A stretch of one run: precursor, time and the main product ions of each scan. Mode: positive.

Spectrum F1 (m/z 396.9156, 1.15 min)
166.1071;308 | 166.9327;337 | 168.0441;274 | 184.0795;365 | 185.0091;393 | 196.9884;293 | 253.0983;2352 | 254.0049;410 | 255.1033;1432 | 256.1558;293 | 265.0478;391 | 274.0054;577 | 278.0003;641 | 285.9511;304 | 297.9529;358 | 311.0324;835 | 313.0226;328 | 319.0661;387 | 322.0214;529 | 323.0599;743 | 324.0013;310 | 329.0147;662 | 337.0378;2235 | 337.9749;432 | 339.0380;1692 | 340.0739;531 | 353.8750;274 | 358.9147;518 | 359.8288;262 | 360.9453;301 | 370.0855;336 | 377.0634;2600 | 378.0462;1589 | 379.0843;10000 | 379.8120;328 | 380.0535;1908

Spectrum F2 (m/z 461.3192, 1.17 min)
229.0683;118 | 250.0137;189 | 286.1082;134 | 303.0040;115 | 316.9672;115 | 346.1044;160 | 387.0459;132 | 389.2127;104 | 397.0989;10000 | 398.0704;1895 | 399.1049;383 | 401.9714;118 | 414.0664;101 | 415.9200;126 | 429.1094;1064 | 430.1251;457 | 442.0323;363 | 443.0298;423 | 444.0655;356 | 445.0268;213

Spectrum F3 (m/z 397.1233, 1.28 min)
166.9828;360 | 187.9595;302 | 197.0099;494 | 219.0208;474 | 225.9434;292 | 235.0746;524 | 237.0811;577 | 247.9244;724 | 253.0893;1207 | 255.0491;907 | 259.9447;406 | 260.9410;306 | 271.1167;575 | 273.9579;735 | 280.9293;380 | 285.9629;418 | 304.8570;312 | 311.1221;745 | 322.0493;607 | 323.0399;790 | 327.2979;430 | 329.0576;941 | 335.0062;441 | 338.0016;410 | 339.0789;974 | 341.0833;519 | 342.6860;316 | 352.1081;341 | 369.1019;286 | 370.1192;319 | 377.0400;704 | 377.9364;1075 | 378.2290;405 | 379.0702;10000 | 380.1092;2227 | 380.9983;321

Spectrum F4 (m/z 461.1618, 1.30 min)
248.9949;421 | 249.9256;398 | 268.0167;344 | 272.1158;551 | 287.9584;298 | 288.8145;462 | 306.0547;341 | 322.0632;789 | 329.0748;281 | 336.0219;300 | 337.0231;332 | 338.0057;402 | 344.9838;297 | 377.8621;302 | 387.4302;340 | 389.0208;660 | 396.0576;792 | 397.1010;10000 | 398.0794;2079 | 398.9564;441 | 411.1190;353 | 411.4641;299 | 413.9557;417 | 414.1376;344 | 415.9372;404 | 419.0721;352 | 424.9866;327 | 426.0714;313 | 427.0842;398 | 429.1161;1503 | 430.0123;438 | 441.1285;359 | 442.0081;1343 | 443.0468;1229 | 444.0210;646 | 445.1855;534

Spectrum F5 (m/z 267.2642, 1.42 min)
108.9925;413 | 121.0523;512 | 131.9283;359 | 133.0530;1026 | 135.1073;1040 | 149.0634;409 | 151.0346;676 | 158.9460;493 | 161.0531;468 | 162.9064;455 | 163.1714;765 | 167.8657;350 | 169.0036;396 | 180.9318;350 | 182.0971;359 | 192.9934;378 | 194.7719;526 | 195.0161;704 | 197.0528;3464 | 201.0845;580 | 209.0042;10000 | 209.9755;859 | 210.8662;558 | 215.0219;680 | 223.0456;520 | 225.8341;419 | 239.8969;912 | 242.8998;1266 | 244.8658;386 | 247.1791;1625 | 247.8902;2678 | 248.2034;581 | 249.0797;2756 | 249.9726;459 | 256.0468;1209 | 257.1483;492

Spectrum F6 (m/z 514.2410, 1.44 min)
222.0266;2942 | 252.9373;2849 | 259.9728;4263 | 266.9780;2773 | 269.0651;4277 | 279.9460;4126 | 283.0872;3687 | 284.9847;8970 | 286.0034;6284 | 291.9360;6509 | 298.9615;4443 | 301.1356;3687 | 302.0276;3081 | 303.0659;5083 | 303.9569;6318 | 309.9225;2734 | 321.9363;5024 | 323.0002;3408 | 365.9261;3757 | 370.0212;2812 | 371.0095;5537 | 377.9997;3794 | 381.9601;2803 | 383.9159;6313 | 391.0436;5249 | 392.0119;2756 | 395.9666;10000 | 414.0473;8320 | 415.1720;5117 | 421.9887;3989 | 429.0408;4268 | 439.9972;8486 | 479.0875;3611 | 495.0434;7534 | 496.1470;4128 | 497.1295;3196

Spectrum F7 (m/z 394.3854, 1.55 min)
135.0141;274 | 153.1422;214 | 243.0022;417 | 251.9021;1213 | 252.8564;328 | 268.1049;160 | 277.9822;1650 | 278.9768;279 | 280.1060;141 | 291.9848;192 | 293.0041;872 | 294.0233;357 | 310.0183;4827 | 311.0187;2859 | 311.9913;716 | 312.9736;223 | 318.0124;844 | 319.1116;211 | 320.0482;420 | 320.8570;119 | 334.8351;163 | 335.1193;118 | 335.3295;144 | 336.0078;10000 | 336.9884;1460 | 337.2556;132 | 337.9527;212 | 353.1155;184 | 358.0583;190 | 359.0485;614 | 360.1348;132 | 374.9916;211 | 375.3419;122 | 376.0546;1365 | 377.0434;2561 | 377.9944;877

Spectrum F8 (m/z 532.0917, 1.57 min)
222.8539;1213 | 250.0201;3047 | 285.9623;2593 | 291.9796;1176 | 293.8835;1310 | 299.0010;1146 | 300.9758;1133 | 302.0538;1218 | 303.0076;10000 | 303.9938;4238 | 309.9524;1941 | 321.1912;1605 | 321.9722;2627 | 322.9752;1306 | 339.9422;2037 | 353.9730;1873 | 370.0195;2064 | 373.9523;2075 | 383.8257;1133 | 384.0081;1287 | 395.9960;2335 | 397.0002;1263 | 409.9890;1451 | 410.8635;1250 | 413.9576;2759 | 415.0452;1752 | 416.0290;1366 | 427.9860;2281 | 429.0186;1744 | 432.0401;3423 | 440.0710;2871 | 457.9911;2009 | 475.0578;1648 | 475.9887;1192 | 514.0082;1685 | 514.9739;1335

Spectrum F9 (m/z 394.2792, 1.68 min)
135.0500;909 | 141.1155;792 | 149.9874;844 | 173.0313;970 | 180.0164;1838 | 181.1211;1305 | 182.0832;862 | 197.0611;855 | 198.9310;952 | 251.1069;1613 | 253.1651;1198 | 265.1180;786 | 267.0374;908 | 268.1142;2590 | 268.3362;1044 | 278.0093;4763 | 280.0500;1708 | 284.3081;980 | 309.9296;3997 | 311.0640;5020 | 311.3770;848 | 335.9745;10000 | 336.9772;1904 | 338.0264;917 | 340.0995;2947 | 347.9849;967 | 349.1170;977 | 357.9243;1984 | 358.6845;1012 | 359.0654;1488 | 364.0448;1011 | 375.0429;2134 | 376.0587;2637 | 376.9697;4224 | 378.2557;786 | 383.9781;926

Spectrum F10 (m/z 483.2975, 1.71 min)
195.1148;732 | 196.9952;692 | 213.0224;974 | 237.0478;1970 | 237.9072;729 | 251.2198;1222 | 253.0760;9399 | 254.0695;1198 | 255.0239;4106 | 269.1177;2133 | 271.0694;2180 | 338.0769;1294 | 339.1073;1604 | 351.0558;1050 | 353.0436;877 | 366.0473;1467 | 367.0071;1896 | 369.0895;1117 | 379.0554;1088 | 397.1512;2529 | 398.2217;867 | 407.1342;970 | 409.1425;2296 | 410.0927;1194 | 413.0822;1157 | 425.1053;10000 | 426.1358;2245 | 427.0845;5859 | 428.3009;1440 | 439.1310;4624 | 440.1145;1155 | 446.0149;707 | 446.9725;730 | 465.0687;2415 | 465.3056;955 | 466.1298;1147

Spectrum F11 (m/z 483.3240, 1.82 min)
194.9771;1000 | 196.9977;1212 | 213.0536;1868 | 237.0950;2214 | 251.0668;923 | 253.0638;7612 | 254.0611;1066 | 255.0374;3440 | 269.0795;2224 | 271.0439;1127 | 339.0502;927 | 349.0063;1152 | 351.0637;1294 | 353.1370;928 | 366.0130;5801 | 367.0702;2288 | 369.1312;1692 | 371.0080;909 | 375.1103;1071 | 379.1358;1346 | 381.1170;1626 | 397.0935;3945 | 397.2723;885 | 409.1260;3381 | 410.0568;940 | 413.1653;2498 | 420.0625;917 | 425.1204;10000 | 426.1520;3069 | 427.1525;5791 | 438.7386;1096 | 439.1421;3237 | 464.1391;1979 | 465.1985;2551 | 466.2343;1307 | 467.0366;1097

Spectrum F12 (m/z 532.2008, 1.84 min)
241.9447;1039 | 247.9098;1057 | 248.9711;1558 | 249.9650;1403 | 266.0261;1079 | 267.0404;1204 | 284.9429;1876 | 292.0040;1499 | 302.0601;975 | 302.9893;10000 | 303.9994;6689 | 309.9963;3037 | 320.9810;1464 | 321.9862;2808 | 334.0692;1114 | 339.9171;1523 | 353.9666;1437 | 357.9983;1274 | 365.9371;1135 | 377.8115;1570 | 383.9304;1224 | 395.9532;1521 | 409.0412;1090 | 414.0295;2830 | 417.5004;1169 | 422.0276;1174 | 423.0740;991 | 428.0682;1168 | 432.0190;1782 | 439.9770;2434 | 441.0363;1270 | 458.0286;2251 | 475.9801;1808 | 497.0448;1061 | 514.0220;1088 | 515.0849;1161

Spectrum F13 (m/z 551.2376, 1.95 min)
222.9069;509 | 224.0239;439 | 248.9621;365 | 250.8933;307 | 253.0112;345 | 266.9208;355 | 284.9916;795 | 302.9779;1517 | 303.9709;693 | 304.9773;493 | 320.0541;698 | 320.8964;1969 | 321.0874;340 | 321.9816;657 | 322.1663;291 | 331.0792;392 | 338.0784;2949 | 339.1697;297 | 339.8128;309 | 340.1331;453 | 365.9653;361 | 396.0790;306 | 409.9887;353 | 414.0434;397 | 426.9740;401 | 432.0198;587 | 445.0365;536 | 458.9174;300 | 476.0232;511 | 513.1335;394 | 514.0351;649 | 515.0643;10000 | 516.0356;1488 | 517.0504;316 | 531.9777;438 | 534.1060;491

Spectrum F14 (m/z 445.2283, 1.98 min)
177.0785;203 | 197.0296;212 | 209.0899;209 | 214.9978;10000 | 216.0288;939 | 253.0584;1218 | 285.0037;349 | 302.9619;296 | 310.0136;202 | 328.9905;255 | 344.0219;244 | 344.9916;238 | 355.0219;201 | 357.3995;214 | 359.0471;406 | 359.9322;196 | 372.0010;233 | 372.9280;209 | 380.0987;324 | 387.0569;777 | 387.9652;404 | 391.0550;317 | 397.0617;292 | 397.3481;273 | 398.0970;498 | 399.1227;451 | 401.0359;309 | 407.9831;216 | 411.1416;252 | 414.9946;312 | 416.8362;248 | 426.0073;1038 | 427.0961;489 | 428.1373;531 | 429.0496;367 | 436.0844;339

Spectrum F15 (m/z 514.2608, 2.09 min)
210.9503;2264 | 221.8905;3083 | 222.9865;2377 | 247.9857;2346 | 248.9396;2849 | 260.0005;3972 | 265.9855;2544 | 268.0417;2052 | 279.9194;2128 | 283.0778;2546 | 283.9766;4136 | 284.9700;8823 | 285.9865;3740 | 291.9520;3694 | 298.0336;1764 | 298.9842;1931 | 301.9927;2859 | 302.9404;6113 | 303.9820;3794 | 304.9024;1855 | 309.9690;1946 | 321.9503;3025 | 370.0157;2908 | 377.9888;6699 | 384.0240;2546 | 395.9960;10000 | 397.0409;1864 | 400.0264;2235 | 409.9933;3049 | 411.0043;1869 | 414.0359;4783 | 440.0005;2649 | 457.9416;2505 | 470.1013;1831 | 477.0638;1776 | 495.1109;4368

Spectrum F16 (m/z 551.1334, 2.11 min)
248.9477;449 | 249.9945;432 | 253.0347;588 | 267.0023;331 | 269.0558;308 | 285.0193;2035 | 286.0732;321 | 286.9425;328 | 292.1117;380 | 302.9772;2258 | 303.9545;900 | 320.1260;924 | 320.9594;3103 | 322.0619;1042 | 323.0007;583 | 335.1443;353 | 335.9778;432 | 338.0961;3889 | 339.1301;1237 | 340.1006;682 | 373.0438;295 | 396.0253;336 | 427.0152;514 | 429.0450;619 | 432.0015;671 | 439.9190;321 | 441.0023;381 | 443.0715;385 | 458.9964;485 | 470.1090;367 | 513.1108;876 | 514.0502;1050 | 515.0574;10000 | 515.6923;404 | 516.0594;2136 | 532.1340;301

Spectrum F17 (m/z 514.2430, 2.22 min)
221.9744;2832 | 222.9986;2141 | 247.9220;2959 | 248.9750;4070 | 259.9695;2350 | 265.9217;2001 | 267.0554;9927 | 268.0841;9009 | 269.1230;4531 | 273.9030;2053 | 279.9845;2396 | 283.9824;2991 | 284.9595;10000 | 285.9591;3396 | 287.0108;1960 | 291.9874;4380 | 300.9741;2198 | 302.0387;2878 | 303.0417;7812 | 303.9948;2839 | 309.9661;2450 | 321.9339;4690 | 365.8873;2155 | 370.0162;3423 | 370.9822;2192 | 377.9955;6689 | 382.9854;2180 | 383.9827;3977 | 395.9838;8130 | 400.0424;3237 | 410.0181;6040 | 414.0246;4824 | 422.0164;2181 | 440.0162;4856 | 457.9936;2615 | 495.0978;2810

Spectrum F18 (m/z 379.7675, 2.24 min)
135.9651;588 | 166.0579;682 | 167.0173;4106 | 177.1346;525 | 179.1709;504 | 184.8943;544 | 217.1468;678 | 235.0243;934 | 237.0376;7207 | 238.0878;528 | 243.8036;773 | 245.9209;578 | 252.9974;650 | 262.9899;508 | 265.1125;1174 | 276.9882;545 | 284.0202;962 | 292.9964;1068 | 295.9783;560 | 304.9764;1320 | 307.1368;543 | 309.0256;3303 | 310.0540;1268 | 311.0351;2042 | 320.9986;10000 | 322.0782;2249 | 323.0608;3884 | 324.0721;523 | 330.0529;497 | 334.0917;790 | 335.0158;1010 | 335.9975;495 | 345.1217;509 | 361.1036;9292 | 362.0616;1866 | 363.0996;6646

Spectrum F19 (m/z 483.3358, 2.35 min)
197.0855;922 | 213.0334;2327 | 225.0603;713 | 237.0430;3152 | 238.0115;2125 | 253.0828;4360 | 254.0685;1105 | 255.0697;6089 | 267.0980;733 | 269.0832;2068 | 271.0572;1469 | 321.0016;752 | 327.0960;686 | 339.1432;828 | 351.1549;1345 | 366.0149;648 | 368.0009;764 | 369.0932;822 | 379.1614;935 | 391.0400;713 | 393.1097;668 | 397.1363;6362 | 398.1788;1848 | 407.1756;966 | 409.1292;5625 | 410.1317;977 | 411.0890;865 | 413.0771;3301 | 413.2555;772 | 425.1361;10000 | 426.1175;2260 | 427.1193;4221 | 428.1141;878 | 439.2040;2098 | 465.1107;2874 | 466.1348;734

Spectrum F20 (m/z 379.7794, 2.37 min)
153.0374;462 | 163.0581;595 | 166.0580;602 | 167.0110;3345 | 177.0512;423 | 179.0586;517 | 195.0195;759 | 212.9966;582 | 218.9996;592 | 227.9868;707 | 234.9558;928 | 237.0519;6768 | 248.9980;682 | 251.9096;462 | 253.0134;2253 | 256.0132;612 | 259.8555;433 | 260.8787;540 | 264.0477;483 | 264.9244;551 | 280.9699;657 | 293.0955;572 | 302.9146;617 | 305.0434;498 | 309.0462;8145 | 310.0109;959 | 311.0213;1470 | 321.0449;6626 | 322.0475;1958 | 323.0153;2856 | 333.9619;878 | 335.0311;1031 | 361.0580;10000 | 362.0713;4158 | 363.0687;4778 | 363.3812;438

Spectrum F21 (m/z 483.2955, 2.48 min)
213.1065;657 | 225.0504;765 | 237.0784;4280 | 238.0756;2095 | 251.0700;1964 | 252.0940;721 | 253.0359;4360 | 255.0650;7720 | 269.0247;2490 | 269.9911;688 | 271.0953;1691 | 273.0147;817 | 311.1309;551 | 340.1401;626 | 351.1048;1109 | 364.0531;666 | 366.0777;574 | 367.0163;1151 | 379.1009;728 | 381.1054;555 | 397.1216;5933 | 398.1750;774 | 407.1353;846 | 409.1191;3577 | 413.0965;3025 | 414.1620;595 | 421.1067;1077 | 425.1457;10000 | 426.1111;2510 | 427.1187;3457 | 437.1379;615 | 439.1588;753 | 464.0114;920 | 465.1043;2593 | 465.2924;710 | 467.0962;909

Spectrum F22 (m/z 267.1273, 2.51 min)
109.0520;396 | 121.0417;591 | 125.1011;538 | 135.0595;482 | 149.1377;378 | 165.9809;835 | 176.9826;710 | 179.0236;386 | 181.0165;489 | 195.0503;586 | 196.9987;10000 | 198.0411;442 | 209.0118;1892 | 209.9480;381 | 211.0078;616 | 212.8677;953 | 213.0961;276 | 214.9337;258 | 217.7757;363 | 221.0220;262 | 221.9475;427 | 223.0128;258 | 224.0199;930 | 224.8877;509 | 225.1224;314 | 229.9571;734 | 230.2190;351 | 231.0564;541 | 232.9369;260 | 237.0882;347 | 247.0776;454 | 247.9210;1440 | 248.1983;320 | 249.0305;2430 | 249.9906;277 | 250.3030;251

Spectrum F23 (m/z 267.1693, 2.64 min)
105.0780;417 | 107.1018;1191 | 108.9716;382 | 111.0291;404 | 121.0167;775 | 129.0761;515 | 131.9592;392 | 135.0855;1065 | 159.0840;659 | 177.1367;1886 | 179.9215;450 | 195.0991;961 | 197.0332;10000 | 202.9906;705 | 204.9408;360 | 206.2405;481 | 207.0188;625 | 208.9352;768 | 210.9631;506 | 213.1344;629 | 222.0532;381 | 223.1885;880 | 223.9349;1074 | 228.9595;455 | 231.0574;2185 | 232.8968;611 | 234.9824;1019 | 235.9686;405 | 237.0126;375 | 241.2745;541 | 242.9945;403 | 247.1396;1257 | 247.9441;1542 | 248.2812;584 | 248.9754;3254 | 250.0007;868

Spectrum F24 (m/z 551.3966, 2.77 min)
210.9767;388 | 222.9755;334 | 249.0018;515 | 250.9168;611 | 253.0579;616 | 253.9699;295 | 261.9990;355 | 267.0292;409 | 284.9902;1389 | 285.9123;457 | 303.0051;1711 | 303.9781;679 | 304.9510;346 | 310.0032;495 | 319.9867;540 | 320.9495;3145 | 322.1142;2778 | 323.0411;630 | 338.1247;1628 | 340.0875;758 | 386.9688;309 | 395.9759;303 | 402.9650;291 | 410.9219;303 | 428.0559;864 | 432.1095;406 | 435.7754;400 | 441.1338;522 | 443.0336;426 | 445.0087;313 | 458.0720;387 | 476.0844;752 | 479.1791;283 | 514.0702;1608 | 515.0319;10000 | 516.0103;2101

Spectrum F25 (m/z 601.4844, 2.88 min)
165.0565;812 | 177.0690;2144 | 184.0356;712 | 195.0610;2013 | 218.0897;1047 | 218.9643;1059 | 225.1195;791 | 233.2722;1036 | 245.0730;1014 | 247.0332;838 | 259.0959;1031 | 271.1899;910 | 289.1539;709 | 297.0731;1071 | 302.1048;868 | 307.0267;713 | 309.1101;741 | 325.1708;923 | 333.0824;768 | 335.1006;1755 | 353.1418;1931 | 371.1268;2979 | 380.2295;820 | 386.9972;811 | 389.1527;2605 | 391.2079;710 | 465.1548;711 | 497.1718;1307 | 509.2135;2347 | 515.1744;886 | 527.2889;1061 | 539.1542;806 | 545.0965;1078 | 565.1238;2302 | 583.1616;10000 | 584.1322;1438

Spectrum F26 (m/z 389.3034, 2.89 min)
131.0740;1437 | 149.0703;1447 | 159.0628;2297 | 165.0740;1151 | 175.0995;1102 | 177.0905;4360 | 183.1510;858 | 185.0164;839 | 193.0363;1194 | 195.0556;1921 | 197.1579;805 | 199.0819;1053 | 202.0591;810 | 208.9836;995 | 211.0415;934 | 221.0406;1232 | 223.0396;1461 | 227.0904;980 | 237.1313;982 | 239.0229;811 | 267.0800;1736 | 269.2288;840 | 274.0571;1105 | 275.1133;818 | 277.0613;983 | 281.0644;1236 | 283.1789;841 | 291.1038;1136 | 297.1180;1031 | 303.0823;1093 | 315.0557;1882 | 327.0771;1307 | 343.1724;790 | 353.1697;2229 | 371.1325;10000 | 372.1139;1138

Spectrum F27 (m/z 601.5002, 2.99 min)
177.0002;2119 | 183.1034;1177 | 195.0251;1229 | 197.0284;1200 | 201.0586;1613 | 209.0681;1576 | 210.0272;1348 | 227.0355;2021 | 241.1804;1442 | 251.0988;1187 | 257.1734;1221 | 271.1104;1207 | 285.2554;1853 | 308.9598;1566 | 334.1362;1242 | 347.1415;1102 | 351.0217;1288 | 353.0038;1641 | 354.0720;1443 | 371.1348;2820 | 387.1265;2012 | 388.9775;2117 | 389.2634;1820 | 467.1161;1504 | 471.1584;1120 | 477.0495;1120 | 478.9873;2428 | 509.1190;1465 | 528.1210;1478 | 545.1317;1696 | 547.1478;1407 | 565.1718;3704 | 566.1694;2546 | 583.1881;10000 | 584.1421;4102 | 584.3395;1295

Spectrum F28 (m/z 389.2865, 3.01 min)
117.0337;1094 | 131.0403;1097 | 133.0889;910 | 135.0932;895 | 147.1487;994 | 159.1010;1379 | 177.0983;5293 | 181.0438;849 | 185.0361;1375 | 193.0457;1351 | 195.0629;1316 | 197.0075;968 | 201.0696;913 | 207.0425;1007 | 213.0281;1470 | 215.0477;1448 | 221.0812;963 | 225.0967;1013 | 231.1080;736 | 239.0759;1102 | 241.0338;908 | 267.0207;1012 | 269.1341;779 | 274.0385;1152 | 283.0208;806 | 297.1205;1458 | 301.1371;723 | 303.1545;1511 | 315.0413;1735 | 319.1106;1279 | 327.0481;917 | 343.0801;857 | 345.0925;1627 | 353.1209;2368 | 371.1584;10000 | 372.1171;1385

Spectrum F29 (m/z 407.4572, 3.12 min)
121.0411;1708 | 149.0630;2778 | 151.0880;1541 | 159.0545;1384 | 167.0701;1512 | 177.0596;4468 | 194.0182;1719 | 195.0070;4290 | 196.0760;1318 | 209.0668;1858 | 211.1546;1478 | 213.0608;1290 | 217.0914;2218 | 225.0492;1693 | 227.0532;1355 | 239.1683;1594 | 241.0379;1461 | 245.0670;1989 | 257.0640;1353 | 265.0572;2280 | 267.1602;1531 | 279.1423;1324 | 285.0800;1338 | 297.0575;1672 | 303.1039;2690 | 315.0782;2583 | 321.1163;2812 | 327.0717;1445 | 333.1082;2847 | 349.1927;1444 | 351.0313;1724 | 353.1148;6406 | 371.0309;4268 | 388.0999;3120 | 389.1279;10000 | 390.1068;3032

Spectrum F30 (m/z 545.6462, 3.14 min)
177.1323;1575 | 214.9913;1385 | 232.0814;1428 | 248.9736;1992 | 266.9744;1707 | 287.0119;1354 | 300.0107;2610 | 301.8715;1378 | 303.0154;1610 | 303.9768;1599 | 315.0345;4407 | 316.0535;2720 | 316.9775;10000 | 317.9235;2556 | 332.1266;1587 | 335.0699;3279 | 335.9920;1736 | 353.9417;1454 | 371.0662;1357 | 373.0502;1592 | 386.0881;1840 | 397.0545;1405 | 401.1789;1637 | 412.9529;1761 | 416.0324;1711 | 429.0784;2178 | 437.9777;1991 | 446.0359;1882 | 459.2230;1442 | 471.9693;1796 | 490.0389;3516 | 498.9890;1793 | 526.0094;3025 | 527.1303;9048 | 528.0502;3435 | 529.0748;3049

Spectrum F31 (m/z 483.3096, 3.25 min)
197.0670;982 | 213.0337;1201 | 224.9774;592 | 237.0884;1616 | 239.1572;671 | 253.0717;1141 | 255.0628;4578 | 256.0951;955 | 269.0313;2612 | 271.1091;1070 | 271.9510;588 | 309.0814;671 | 311.0638;1136 | 323.0643;587 | 327.0945;1209 | 339.1623;789 | 349.2119;718 | 351.0906;1864 | 353.1591;632 | 367.0656;686 | 369.1673;1013 | 379.1570;774 | 397.1264;4946 | 397.2556;648 | 398.1747;1052 | 409.1583;2983 | 413.1163;2656 | 425.1215;10000 | 426.1438;1930 | 427.1342;5186 | 428.0429;645 | 428.2248;593 | 439.1215;798 | 465.1190;2228 | 466.2214;883 | 467.0874;648

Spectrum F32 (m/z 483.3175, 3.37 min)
197.0248;1146 | 224.9652;715 | 235.9722;1016 | 237.0536;825 | 251.0553;839 | 253.0287;1231 | 254.1046;1559 | 255.0532;5474 | 256.0335;745 | 269.0723;3623 | 270.1103;676 | 271.0917;1744 | 272.0571;1962 | 309.1445;786 | 311.2035;1063 | 322.0228;760 | 323.0712;695 | 339.0603;977 | 341.0522;712 | 349.1578;843 | 351.0783;1514 | 355.0183;638 | 397.1642;7866 | 398.1740;970 | 407.1475;707 | 409.1176;3083 | 413.1056;3179 | 414.1086;681 | 425.1179;10000 | 426.1728;2769 | 427.1506;6519 | 428.1628;1401 | 439.1355;1512 | 464.0314;879 | 465.1290;1873 | 466.0890;1687

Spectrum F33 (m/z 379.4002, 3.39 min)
123.0852;604 | 151.0513;922 | 163.0448;556 | 164.9234;794 | 167.0329;2139 | 176.9766;578 | 179.0172;1189 | 194.9872;998 | 219.0117;855 | 235.1105;1243 | 237.0645;10000 | 238.0571;519 | 247.0096;609 | 253.0473;1014 | 254.0653;484 | 255.0332;781 | 277.0752;578 | 293.0858;1068 | 295.1189;911 | 296.0538;475 | 305.0554;650 | 307.0906;511 | 309.0166;655 | 311.0453;8862 | 312.0627;810 | 313.0792;608 | 321.0471;4358 | 322.0137;1207 | 323.0384;3950 | 332.8372;496 | 335.0746;1825 | 336.0566;690 | 351.1233;659 | 361.1505;1876 | 362.0326;859 | 363.0691;499

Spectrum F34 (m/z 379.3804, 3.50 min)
130.0537;809 | 151.1393;688 | 163.1825;643 | 166.9784;2703 | 167.8352;643 | 179.0610;692 | 181.0753;804 | 195.0208;2462 | 196.0392;1074 | 235.0813;1583 | 237.0725;5630 | 237.9880;829 | 251.0363;959 | 253.0272;1753 | 269.0958;659 | 279.0577;689 | 293.0239;590 | 294.0637;1008 | 296.3684;733 | 304.9478;1199 | 306.1115;1289 | 306.9864;1097 | 311.0470;10000 | 312.0627;2761 | 321.0997;5757 | 322.0817;1185 | 323.0724;5625 | 324.0071;1765 | 325.0606;1234 | 335.1156;1432 | 341.8544;759 | 350.0593;1028 | 359.9846;2107 | 360.1938;594 | 361.0804;5000 | 362.1396;2240

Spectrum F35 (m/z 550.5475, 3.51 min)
195.0502;248 | 246.0296;159 | 264.1796;173 | 281.1127;172 | 284.1669;162 | 284.7340;177 | 303.0499;511 | 304.0682;177 | 320.1370;782 | 321.0685;248 | 322.1405;360 | 335.0933;260 | 336.1655;156 | 337.1018;591 | 338.1090;10000 | 339.1086;1920 | 340.1265;451 | 357.1693;178 | 371.0548;152 | 374.0574;257 | 380.9335;156 | 387.1131;231 | 389.0960;241 | 407.9325;152 | 411.0604;197 | 479.1065;221 | 480.0115;151 | 494.2460;165 | 513.0196;608 | 514.0947;763 | 515.0486;4355 | 516.0499;963 | 531.0458;337 | 532.1199;431 | 533.1145;377 | 534.0048;299

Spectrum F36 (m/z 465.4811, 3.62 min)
197.0431;717 | 207.0515;647 | 235.0372;625 | 237.0671;4932 | 238.1515;424 | 251.0353;2625 | 252.0344;599 | 253.0438;3376 | 255.0942;773 | 269.1798;427 | 319.0384;548 | 321.0580;550 | 323.1508;504 | 333.1298;695 | 335.0333;501 | 349.0128;551 | 351.0882;1859 | 363.0491;1754 | 377.0918;827 | 379.1587;2157 | 389.1170;1095 | 390.1248;674 | 391.1273;3242 | 393.1248;817 | 395.1501;3218 | 396.1559;787 | 407.1288;8569 | 408.1358;3206 | 409.1228;6274 | 411.2208;820 | 420.0722;543 | 421.0611;3904 | 422.0994;562 | 447.1292;10000 | 448.1950;1660 | 449.1174;525

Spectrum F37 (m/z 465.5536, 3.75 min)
179.0354;533 | 197.0844;482 | 235.9364;739 | 237.0743;6030 | 237.9396;630 | 251.0627;1929 | 253.0327;3506 | 269.0222;687 | 293.1054;625 | 309.0486;1168 | 321.0426;594 | 323.0397;572 | 333.1066;495 | 335.0810;618 | 337.0710;962 | 351.0870;2571 | 353.0302;472 | 363.1152;652 | 365.1196;482 | 379.0914;1389 | 381.0791;712 | 391.0697;2267 | 393.1544;1035 | 395.0939;4675 | 396.2008;459 | 403.1263;510 | 407.1299;10000 | 408.1272;2822 | 409.1523;8184 | 410.2115;1793 | 421.1436;2072 | 446.1773;591 | 447.1721;3752 | 447.9756;1104 | 448.1910;709 | 449.1888;675

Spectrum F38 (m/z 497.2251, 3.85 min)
191.0003;946 | 211.0368;1467 | 227.0352;1605 | 237.1465;1495 | 238.9692;836 | 251.0690;1602 | 255.0950;957 | 267.0423;1196 | 269.0364;3098 | 270.0419;1224 | 283.0569;2935 | 285.0694;3850 | 285.8635;897 | 299.9792;825 | 323.0223;812 | 351.0998;848 | 353.0696;1598 | 365.0402;1245 | 377.9467;970 | 379.0581;1197 | 381.1333;1483 | 383.1131;843 | 411.1982;5254 | 412.1467;1147 | 422.1232;814 | 423.1180;5039 | 424.2098;1346 | 427.1208;2539 | 439.1524;10000 | 440.1173;2368 | 441.2103;6079 | 453.1666;2139 | 467.1881;1014 | 477.1112;1046 | 479.1557;4084 | 480.1125;958

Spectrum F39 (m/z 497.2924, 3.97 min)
197.0643;523 | 211.0000;814 | 237.0913;889 | 245.9881;465 | 248.0133;528 | 251.0769;816 | 266.0040;776 | 269.1566;1649 | 283.0831;966 | 283.9517;468 | 285.0795;2419 | 286.0211;734 | 321.9866;873 | 353.0639;1031 | 355.1315;1168 | 365.1446;1479 | 366.1038;496 | 379.0698;657 | 381.1261;1122 | 395.2339;623 | 395.9863;702 | 405.1285;555 | 409.0919;790 | 411.1591;4934 | 412.1964;567 | 423.1468;2529 | 424.0558;663 | 427.1413;1385 | 439.1558;10000 | 440.0821;1788 | 441.1875;4287 | 442.0871;825 | 453.1916;740 | 467.2609;557 | 478.0579;546 | 479.1365;1669

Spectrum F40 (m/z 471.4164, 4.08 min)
185.0755;777 | 199.0842;202 | 241.1203;1245 | 242.0730;209 | 259.0899;10000 | 260.0776;1586 | 261.1329;110

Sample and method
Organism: Fungi
Acquired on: amaZon X
Preparation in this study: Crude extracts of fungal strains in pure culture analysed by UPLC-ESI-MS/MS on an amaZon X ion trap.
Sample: material: crude extract of pure fungal culture; setting: root endosphere isolate; method: UPLC-ESI-MS/MS, amaZon X
Title: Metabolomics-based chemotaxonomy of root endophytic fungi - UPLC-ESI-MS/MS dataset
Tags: Endophytes, Fungi
MassIVE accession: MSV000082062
